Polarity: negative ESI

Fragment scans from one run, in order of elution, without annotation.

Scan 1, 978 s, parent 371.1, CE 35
# Mass, Intensity
162.9, 45
164.1, 5
286.9, 19
324.9, 100
325.9, 16

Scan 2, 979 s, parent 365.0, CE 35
# Mass, Intensity
152.9, 43
210.9, 69
212.0, 4
285.1, 9
318.9, 5
319.8, 7
320.8, 100
321.9, 15
329.1, 22
347.0, 46
347.9, 7

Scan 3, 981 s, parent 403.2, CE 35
# Mass, Intensity
130.9, 23
159.0, 16
161.0, 52
163.2, 33
179.0, 60
221.0, 24
222.0, 13
222.9, 23
241.0, 40
242.2, 100
334.0, 12
334.9, 11
356.2, 19
357.0, 24
360.0, 18
361.1, 14
385.0, 97
386.1, 28

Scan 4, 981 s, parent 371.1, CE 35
# Mass, Intensity
163.0, 50
286.8, 20
324.9, 100
325.9, 15

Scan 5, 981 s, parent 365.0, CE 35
# Mass, Intensity
153.0, 49
211.0, 90
212.0, 5
280.8, 4
285.0, 23
318.8, 8
319.9, 6
320.9, 100
321.9, 18
329.1, 19
347.0, 84
348.0, 15

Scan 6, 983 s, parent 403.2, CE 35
# Mass, Intensity
131.0, 17
142.9, 12
145.1, 11
159.0, 14
161.0, 56
163.0, 44
179.1, 58
197.1, 14
221.1, 32
223.0, 16
235.1, 7
241.1, 40
242.1, 35
357.6, 16
359.9, 12
361.2, 18
385.1, 100
386.2, 18

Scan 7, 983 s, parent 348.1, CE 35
# Mass, Intensity
207.0, 96
208.1, 5
279.0, 7
290.9, 34
304.1, 100
305.1, 7

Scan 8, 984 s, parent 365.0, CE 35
# Mass, Intensity
153.0, 30
210.9, 95
285.1, 23
285.9, 6
318.8, 5
319.9, 7
320.9, 87
322.0, 16
329.2, 6
346.9, 100
348.1, 17

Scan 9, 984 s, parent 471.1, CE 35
# Mass, Intensity
403.0, 9
425.0, 100
426.0, 18

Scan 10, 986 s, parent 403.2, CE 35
# Mass, Intensity
131.0, 15
145.1, 21
159.1, 13
161.0, 72
163.0, 55
179.1, 92
197.0, 11
221.0, 47
223.0, 22
241.2, 48
242.0, 46
334.9, 10
344.0, 14
357.1, 12
361.0, 14
370.0, 9
385.2, 100
386.0, 15

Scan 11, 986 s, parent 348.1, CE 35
# Mass, Intensity
207.0, 100
208.1, 5
278.8, 7
290.8, 36
304.0, 97
305.1, 6

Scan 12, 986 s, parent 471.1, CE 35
# Mass, Intensity
403.1, 10
425.0, 100
426.0, 21

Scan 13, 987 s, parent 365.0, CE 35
# Mass, Intensity
153.0, 13
210.9, 73
212.0, 7
285.1, 22
319.9, 6
320.9, 48
321.9, 9
347.0, 100
348.1, 12

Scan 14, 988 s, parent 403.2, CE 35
# Mass, Intensity
131.0, 9
145.1, 11
161.0, 49
162.1, 9
163.1, 46
179.1, 69
180.2, 12
197.0, 16
221.0, 37
223.2, 25
224.1, 7
241.1, 38
242.0, 50
343.1, 8
344.1, 9
358.2, 11
385.0, 100
386.1, 23

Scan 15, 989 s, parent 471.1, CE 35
# Mass, Intensity
403.1, 9
425.1, 100
426.1, 16

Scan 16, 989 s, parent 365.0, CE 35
# Mass, Intensity
153.0, 11
211.0, 67
211.9, 5
285.1, 20
320.0, 8
320.9, 40
321.8, 8
347.0, 100
348.1, 14

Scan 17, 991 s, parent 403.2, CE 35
# Mass, Intensity
131.0, 11
143.0, 9
161.0, 62
163.1, 29
179.0, 69
197.1, 16
203.1, 9
221.1, 47
223.0, 15
235.0, 11
241.0, 51
242.2, 44
318.8, 12
334.6, 15
343.9, 10
361.1, 16
385.1, 100
386.2, 17

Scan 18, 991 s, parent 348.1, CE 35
# Mass, Intensity
207.0, 100
208.0, 7
278.8, 8
290.8, 33
302.8, 4
304.0, 99
305.0, 7

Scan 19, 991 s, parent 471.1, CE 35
# Mass, Intensity
403.1, 11
425.1, 100
426.1, 15

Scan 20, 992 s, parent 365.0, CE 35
# Mass, Intensity
153.0, 11
210.9, 76
212.0, 5
285.0, 18
320.8, 53
321.7, 11
346.9, 100
347.9, 15

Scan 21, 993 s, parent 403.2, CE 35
# Mass, Intensity
130.9, 23
161.0, 58
162.0, 14
163.0, 37
179.1, 84
180.2, 17
220.9, 42
223.0, 28
241.1, 40
242.1, 96
335.0, 16
343.0, 19
343.9, 13
344.8, 18
356.0, 12
357.0, 16
385.0, 100
386.1, 25

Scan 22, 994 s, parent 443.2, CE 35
# Mass, Intensity
143.0, 14
160.9, 21
219.0, 32
219.9, 12
220.9, 80
221.9, 18
223.0, 20
237.1, 20
353.0, 14
372.3, 8
375.0, 9
376.0, 20
396.1, 12
396.9, 21
397.9, 19
399.3, 25
400.0, 100
425.0, 17

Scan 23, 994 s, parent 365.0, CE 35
# Mass, Intensity
153.0, 10
203.1, 5
210.9, 100
212.0, 5
285.1, 24
318.9, 8
319.9, 5
320.8, 70
321.9, 10
329.1, 4
347.0, 99
348.0, 15

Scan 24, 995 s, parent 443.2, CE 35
# Mass, Intensity
143.0, 20
161.0, 42
178.9, 22
189.4, 21
219.0, 83
220.0, 24
221.0, 100
221.9, 29
223.0, 20
237.0, 38
238.1, 28
305.9, 17
352.6, 24
374.5, 21
397.0, 23
398.0, 41
400.0, 86
424.9, 31

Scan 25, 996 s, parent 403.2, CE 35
# Mass, Intensity
131.0, 26
161.0, 42
163.0, 28
179.2, 55
203.0, 19
221.0, 46
223.1, 28
241.1, 32
242.0, 100
333.8, 18
334.9, 24
341.0, 14
356.9, 36
358.0, 26
359.2, 18
370.1, 34
385.1, 94
386.2, 24

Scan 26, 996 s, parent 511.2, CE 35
# Mass, Intensity
443.1, 4
465.1, 100
466.2, 25

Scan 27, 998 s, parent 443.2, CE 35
# Mass, Intensity
143.1, 49
160.9, 29
178.9, 23
189.1, 32
218.9, 100
219.8, 61
220.9, 78
222.8, 35
237.0, 60
281.2, 28
316.7, 16
374.6, 15
386.6, 16
395.6, 39
396.2, 20
398.0, 15
400.0, 37
425.3, 60

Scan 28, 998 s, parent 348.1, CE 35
# Mass, Intensity
206.9, 100
208.0, 5
278.8, 7
290.8, 34
302.8, 5
304.0, 95
305.1, 7

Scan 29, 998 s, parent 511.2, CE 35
# Mass, Intensity
443.1, 4
465.0, 100
466.1, 24

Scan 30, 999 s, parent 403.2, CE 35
# Mass, Intensity
179.1, 25
203.0, 20
220.9, 25
221.8, 24
223.0, 22
241.0, 41
242.2, 100
334.0, 22
334.8, 36
341.1, 19
355.7, 19
356.9, 59
358.0, 25
359.8, 21
365.2, 15
370.0, 30
383.9, 17
385.1, 85

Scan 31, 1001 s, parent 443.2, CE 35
# Mass, Intensity
131.0, 17
143.0, 20
161.1, 49
179.2, 22
189.2, 19
207.1, 13
219.0, 81
221.0, 100
221.9, 15
223.0, 21
237.0, 44
272.0, 14
281.2, 16
395.3, 26
397.3, 22
398.1, 17
400.1, 11
425.2, 63

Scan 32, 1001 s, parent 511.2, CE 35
# Mass, Intensity
465.1, 100
466.1, 22

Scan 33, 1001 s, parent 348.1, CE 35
# Mass, Intensity
207.0, 99
208.0, 5
278.8, 7
290.8, 39
302.9, 7
304.0, 100
305.0, 10

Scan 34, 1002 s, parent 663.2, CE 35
# Mass, Intensity
443.2, 100
592.8, 6
594.0, 7
594.8, 5
600.7, 9
601.3, 44
602.4, 12
603.3, 5
614.8, 7
615.8, 13
616.9, 16
618.0, 20
619.1, 9

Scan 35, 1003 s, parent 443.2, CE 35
# Mass, Intensity
142.9, 33
160.8, 21
189.2, 42
207.1, 22
218.9, 34
220.8, 82
224.1, 15
237.1, 100
280.9, 23
281.9, 30
306.2, 19
353.1, 19
355.2, 20
395.8, 26
398.1, 41
399.9, 18
425.1, 43
426.1, 15

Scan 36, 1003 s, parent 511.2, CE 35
# Mass, Intensity
465.1, 100
466.1, 23

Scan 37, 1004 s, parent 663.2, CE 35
# Mass, Intensity
443.1, 100
594.8, 5
601.4, 41
602.5, 15
615.2, 15
616.2, 23
617.0, 22
618.1, 16
619.2, 4

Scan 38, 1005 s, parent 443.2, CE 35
# Mass, Intensity
143.0, 34
149.1, 28
161.1, 41
189.1, 30
219.0, 69
220.0, 40
220.8, 75
222.0, 32
237.1, 100
262.0, 21
280.4, 21
281.2, 42
353.0, 30
395.8, 26
396.9, 94
398.1, 90
399.1, 56
425.3, 25

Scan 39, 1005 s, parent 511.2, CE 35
# Mass, Intensity
465.1, 100
466.1, 22

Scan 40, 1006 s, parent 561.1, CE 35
# Mass, Intensity
179.0, 6
341.0, 100
514.9, 6

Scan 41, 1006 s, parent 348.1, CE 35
# Mass, Intensity
207.0, 91
208.0, 6
278.9, 6
290.9, 35
302.9, 9
304.0, 100
305.0, 8

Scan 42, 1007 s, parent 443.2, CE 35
# Mass, Intensity
143.1, 17
149.0, 28
161.0, 29
189.1, 37
219.1, 75
220.0, 62
221.0, 100
221.9, 30
222.8, 20
237.0, 50
281.1, 47
288.9, 20
340.4, 18
341.0, 30
352.9, 19
397.0, 96
397.9, 94
399.3, 41

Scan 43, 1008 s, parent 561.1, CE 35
# Mass, Intensity
179.0, 5
341.0, 100
514.8, 5

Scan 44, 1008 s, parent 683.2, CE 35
# Mass, Intensity
341.0, 100
461.0, 6
615.0, 4
635.8, 8
637.0, 7

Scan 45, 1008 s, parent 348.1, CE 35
# Mass, Intensity
207.0, 93
208.1, 5
278.9, 7
291.0, 29
302.9, 12
304.0, 100
305.1, 9

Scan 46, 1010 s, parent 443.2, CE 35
# Mass, Intensity
161.0, 27
189.2, 13
219.0, 58
220.4, 23
221.0, 99
222.9, 28
237.0, 25
281.0, 41
288.8, 12
306.0, 13
353.0, 12
375.0, 39
396.0, 37
396.9, 100
398.0, 80
398.9, 55
400.0, 20
405.1, 12

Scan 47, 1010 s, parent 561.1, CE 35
# Mass, Intensity
179.1, 5
341.0, 100
514.8, 5

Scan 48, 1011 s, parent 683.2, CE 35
# Mass, Intensity
341.0, 100
460.9, 10
477.1, 9
615.0, 5
634.9, 4
635.7, 8
636.9, 12
637.9, 4

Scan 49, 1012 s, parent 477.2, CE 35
# Mass, Intensity
341.0, 6
431.1, 100
432.0, 7

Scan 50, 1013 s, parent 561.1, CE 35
# Mass, Intensity
340.9, 100
513.1, 5
513.9, 4
515.0, 6

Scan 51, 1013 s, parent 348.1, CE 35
# Mass, Intensity
207.1, 92
208.0, 4
278.9, 5
290.9, 31
303.0, 13
304.0, 100
305.2, 9

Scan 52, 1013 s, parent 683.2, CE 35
# Mass, Intensity
341.0, 100
461.0, 15
462.3, 8
463.2, 6
477.1, 8
478.4, 7
479.1, 7
521.2, 6
598.4, 4
614.9, 8
622.8, 5
624.8, 6
635.0, 7
635.8, 18
637.0, 20
638.0, 8
644.7, 5

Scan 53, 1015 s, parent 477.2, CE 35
# Mass, Intensity
431.0, 100
432.0, 10

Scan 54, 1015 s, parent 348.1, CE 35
# Mass, Intensity
207.0, 100
208.0, 5
278.8, 5
290.8, 30
302.9, 14
304.0, 93
305.1, 10

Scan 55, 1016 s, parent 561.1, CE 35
# Mass, Intensity
341.1, 100
491.2, 5
512.9, 16
514.1, 13
515.0, 10

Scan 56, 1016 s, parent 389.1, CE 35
# Mass, Intensity
164.9, 7
225.0, 46
226.0, 16
320.9, 5
342.1, 4
343.0, 100
344.0, 12

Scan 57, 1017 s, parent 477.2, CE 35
# Mass, Intensity
431.0, 100
432.0, 6

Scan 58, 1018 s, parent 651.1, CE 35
# Mass, Intensity
218.9, 59
445.1, 16
446.1, 7
582.7, 4
594.0, 7
599.3, 100
600.3, 25
601.4, 11
603.8, 22
604.8, 16
605.9, 9

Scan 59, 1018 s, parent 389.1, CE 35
# Mass, Intensity
165.0, 5
225.0, 68
226.1, 17
320.9, 6
342.0, 5
343.0, 100
343.9, 8

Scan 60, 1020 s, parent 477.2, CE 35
# Mass, Intensity
431.0, 100
432.0, 5
